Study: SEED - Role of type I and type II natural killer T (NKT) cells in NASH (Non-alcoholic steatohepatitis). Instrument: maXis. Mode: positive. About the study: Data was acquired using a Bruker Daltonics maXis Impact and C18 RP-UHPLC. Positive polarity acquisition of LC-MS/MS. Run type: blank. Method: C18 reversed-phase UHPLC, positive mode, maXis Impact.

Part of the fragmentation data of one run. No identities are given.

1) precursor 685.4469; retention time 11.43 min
87.0461,"72"
158.9689,"55"
175.0361,"39"
216.9235,"45"
226.9546,"158"
609.3981,"36"
683.4493,"77"
685.4421,"1000"

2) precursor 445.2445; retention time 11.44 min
90.9789,"146"
107.9699,"78"
158.9672,"80"
175.0377,"109"
341.2038,"54"
399.2411,"188"
443.3031,"136"
443.3428,"152"
445.2472,"1000"

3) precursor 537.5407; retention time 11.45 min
90.9792,"11"
200.9521,"18"
254.2519,"16"
281.2991,"152"
282.2833,"1000"
283.2870,"235"
284.2911,"33"
299.3090,"245"
300.3116,"51"
310.3185,"11"
537.5391,"33"

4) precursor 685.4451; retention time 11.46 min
87.0444,"53"
90.9779,"34"
158.9681,"59"
216.9266,"50"
226.9570,"98"
243.9457,"30"
667.1091,"30"
683.4517,"76"
685.4426,"1000"

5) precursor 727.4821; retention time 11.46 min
87.0449,"155"
90.9769,"45"
158.9665,"92"
216.9239,"75"
226.9535,"167"
685.3762,"59"
685.4413,"1000"
686.4501,"419"
687.4500,"127"
724.8193,"153"
725.1573,"268"
725.4904,"177"
725.8252,"126"
727.4807,"597"

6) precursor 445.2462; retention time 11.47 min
90.9785,"226"
107.9695,"96"
158.9654,"74"
172.9812,"47"
175.0389,"61"
226.9528,"48"
341.1990,"58"
399.2416,"185"
400.2439,"98"
443.3018,"118"
443.3392,"177"
445.2455,"1000"

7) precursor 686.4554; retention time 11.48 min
87.0439,"139"
117.0935,"48"
158.9661,"103"
203.1295,"90"
226.9530,"123"
417.2511,"42"
475.2818,"39"
666.7725,"45"
670.7984,"41"
671.8034,"43"
683.4560,"48"
683.9505,"49"
684.4570,"62"
686.4566,"1000"

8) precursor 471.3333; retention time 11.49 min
135.0021,"46"
469.3208,"39"
471.3366,"1000"

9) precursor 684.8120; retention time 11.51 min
87.0463,"1000"
117.0918,"277"
158.9700,"198"
175.0360,"215"
175.1356,"240"
200.1222,"328"
216.9257,"262"
226.9541,"462"
243.9433,"210"
258.1650,"188"
261.1727,"210"
475.2928,"200"
670.7828,"207"
671.4499,"205"

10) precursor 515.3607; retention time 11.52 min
90.9773,"102"
107.9701,"55"
158.9668,"117"
175.0359,"102"
176.0694,"42"
226.9527,"88"
242.9246,"40"
243.9424,"39"
513.3553,"34"
515.3604,"1000"

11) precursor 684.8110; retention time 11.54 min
87.0452,"1000"
99.0803,"251"
145.0874,"248"
158.9656,"343"
203.1306,"430"
216.9233,"549"
226.9530,"660"
229.1479,"325"
255.1565,"323"
261.1767,"346"
371.2491,"251"
417.2521,"272"
475.3025,"272"
671.1239,"666"

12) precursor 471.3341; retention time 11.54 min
200.9559,"45"
469.3157,"58"
471.3331,"1000"

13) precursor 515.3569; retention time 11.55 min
90.9772,"188"
107.9672,"86"
158.9670,"219"
175.0391,"104"
176.0645,"53"
226.9534,"98"
469.3172,"60"
515.3593,"1000"

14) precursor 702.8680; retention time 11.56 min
90.9772,"111"
158.9672,"323"
226.9541,"1000"
227.9604,"75"
294.9439,"94"
362.9319,"111"
363.9352,"37"
430.9144,"70"
698.9532,"39"
699.4598,"184"
699.9596,"75"
700.4699,"71"
700.8050,"55"
701.1452,"37"

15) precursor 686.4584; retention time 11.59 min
87.0455,"209"
117.0928,"32"
157.1232,"26"
203.1291,"50"
226.9549,"44"
229.1455,"34"
233.1812,"25"
475.2953,"36"
655.4314,"26"
670.7916,"60"
671.1229,"40"
671.4542,"30"
683.4482,"44"
686.4581,"1000"

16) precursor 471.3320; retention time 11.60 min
471.3336,"1000"

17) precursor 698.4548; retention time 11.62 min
87.0444,"96"
90.9765,"109"
158.9666,"149"
226.9550,"979"
294.9397,"108"
362.9320,"221"
675.4495,"64"
675.9514,"66"
695.4706,"208"
695.8041,"218"
696.1334,"207"
696.4564,"114"
696.8125,"90"
698.4543,"1000"

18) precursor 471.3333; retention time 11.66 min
132.9892,"51"
135.0056,"68"
471.3334,"1000"

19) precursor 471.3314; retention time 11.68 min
135.0040,"70"
469.3172,"50"
471.3330,"1000"

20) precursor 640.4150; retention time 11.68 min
90.9766,"78"
158.9641,"84"
162.9972,"81"
175.0385,"59"
177.1155,"56"
226.9531,"72"
230.9874,"47"
298.9662,"50"
311.2939,"57"
617.9213,"47"
640.4160,"1000"

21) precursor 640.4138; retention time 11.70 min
87.0456,"79"
158.9686,"79"
162.9977,"121"
175.0351,"68"
226.9574,"157"
298.9746,"67"
311.3030,"79"
359.2112,"58"
617.4010,"64"
640.4131,"1000"

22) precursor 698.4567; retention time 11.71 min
87.0449,"160"
90.9770,"79"
158.9652,"211"
226.9527,"1000"
294.9408,"55"
362.9330,"92"
675.4562,"71"
695.4718,"77"
695.8106,"90"
696.1435,"176"
696.3931,"57"
696.4690,"68"
696.8080,"93"
698.4554,"717"

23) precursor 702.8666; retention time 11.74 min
87.0447,"71"
90.9774,"105"
158.9649,"260"
162.9949,"30"
226.9541,"1000"
227.9584,"31"
261.1723,"35"
294.9395,"85"
362.9317,"106"
417.2426,"34"
430.9144,"65"
698.9661,"52"
699.4566,"112"
699.9632,"58"

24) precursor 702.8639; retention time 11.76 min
87.0446,"63"
90.9764,"79"
158.9671,"210"
203.1285,"53"
226.9534,"1000"
227.9553,"39"
294.9420,"35"
362.9301,"154"
365.2289,"26"
669.4343,"32"
698.9637,"35"
699.4537,"137"
699.9669,"36"
700.4304,"29"

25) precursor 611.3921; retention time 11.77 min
87.0459,"99"
90.9753,"52"
158.9656,"67"
200.9551,"138"
226.9549,"54"
270.9748,"55"
611.3926,"1000"

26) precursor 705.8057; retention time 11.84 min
87.0452,"223"
90.9780,"106"
158.9663,"137"
200.1232,"39"
203.1297,"54"
226.9538,"497"
227.9566,"40"
261.1723,"44"
294.9423,"32"
362.9309,"80"
417.2508,"33"
430.9158,"30"
690.1357,"33"
705.8058,"1000"

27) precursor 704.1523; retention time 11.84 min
87.0455,"256"
90.9774,"70"
145.0874,"35"
158.9647,"195"
200.1258,"38"
203.1292,"115"
226.9534,"1000"
294.9393,"54"
341.1959,"37"
362.9281,"97"
417.2440,"43"
430.9098,"35"
690.1262,"51"
690.4734,"55"

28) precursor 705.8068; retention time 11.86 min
87.0454,"196"
90.9761,"35"
158.9656,"188"
200.1237,"39"
203.1309,"61"
226.9533,"612"
229.1441,"43"
294.9460,"40"
362.9291,"78"
417.2502,"36"
430.9178,"38"
690.1331,"36"
690.4692,"49"
705.8059,"1000"

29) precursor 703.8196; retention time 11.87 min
81.0317,"41"
87.0445,"148"
90.9772,"55"
158.9669,"154"
200.1221,"48"
203.1292,"96"
226.9533,"1000"
294.9431,"59"
362.9301,"163"
417.2480,"65"
430.9177,"49"
690.4743,"54"
690.8083,"39"
691.1379,"39"

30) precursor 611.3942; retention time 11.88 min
87.0444,"132"
90.9772,"71"
158.9681,"84"
200.9544,"175"
270.9784,"85"
588.3836,"99"
611.3939,"1000"

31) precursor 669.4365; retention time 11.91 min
87.0433,"115"
158.9650,"252"
226.9535,"562"
362.9307,"62"
646.4287,"53"
666.7762,"195"
667.1025,"236"
667.3999,"113"
667.4470,"167"
667.5522,"107"
667.7855,"134"
669.4345,"1000"

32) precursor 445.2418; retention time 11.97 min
90.9771,"262"
107.9671,"152"
158.9635,"129"
172.9826,"52"
175.0362,"119"
226.9530,"52"
341.1880,"69"
399.2402,"265"
400.2427,"98"
443.3072,"109"
443.3376,"148"
445.2421,"1000"

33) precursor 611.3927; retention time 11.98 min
87.0453,"112"
90.9794,"93"
158.9664,"69"
200.9532,"149"
226.9528,"100"
270.9825,"65"
588.3844,"111"
611.3887,"1000"

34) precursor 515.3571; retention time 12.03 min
158.9638,"302"
175.0379,"73"
184.8876,"62"
226.9515,"167"
242.9241,"54"
243.9424,"122"
469.3141,"54"
515.3575,"1000"

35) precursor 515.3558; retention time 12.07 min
90.9759,"109"
107.9625,"54"
158.9640,"177"
174.9402,"63"
175.0371,"126"
226.9520,"161"
243.9397,"63"
469.3110,"98"
513.3408,"52"
515.3572,"1000"

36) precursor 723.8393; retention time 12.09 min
87.0446,"714"
117.0924,"178"
158.9648,"320"
203.1274,"316"
216.9232,"492"
226.9529,"1000"
319.2095,"183"
352.8912,"185"
418.2465,"178"
655.4235,"176"
704.9750,"178"
705.4646,"312"
709.4815,"209"
721.4830,"185"
